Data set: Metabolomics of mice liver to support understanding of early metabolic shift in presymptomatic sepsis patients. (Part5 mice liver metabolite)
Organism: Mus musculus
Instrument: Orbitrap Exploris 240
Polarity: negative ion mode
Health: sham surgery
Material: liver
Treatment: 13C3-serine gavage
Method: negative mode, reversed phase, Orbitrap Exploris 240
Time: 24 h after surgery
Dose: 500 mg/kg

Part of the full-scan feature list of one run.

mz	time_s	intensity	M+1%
303.930	274	9.2e4	-
257.914	274	7.8e4	-
278.896	274	7.5e4	-
341.954	274	6.5e4	-
725.236	274	6.0e4	57
396.881	274	5.4e4	-
303.913	274	5.3e4	-
315.204	274	5.2e4	-
275.919	274	4.7e4	-
318.938	274	4.7e4	-
414.892	274	4.0e4	-
127.870	274	2.8e5	-
229.874	274	2.0e5	-
197.902	274	1.9e5	-
248.925	274	1.8e5	-
219.845	274	1.6e5	-
205.840	274	1.4e5	-
207.837	274	1.4e5	-
250.922	274	1.3e5	-
395.205	274	1.2e5	-
221.843	274	1.1e5	-
123.902	274	7.0e4	-
238.875	274	5.6e4	-
295.094	275	1.0e5	-
362.051	275	1.0e5	-
111.020	276	1.6e5	-
281.114	276	1.4e5	-
365.932	276	1.2e5	-
445.943	276	5.7e4	-
110.976	276	5.6e4	-
576.020	276	2.8e5	-
407.052	276	2.4e5	-
488.917	276	2.0e5	-
383.990	276	2.0e5	-
302.045	276	1.9e5	-
136.863	276	1.7e5	-
162.982	276	1.7e5	-
371.921	276	1.5e5	-
407.898	276	1.4e5	-
331.036	276	1.3e5	-
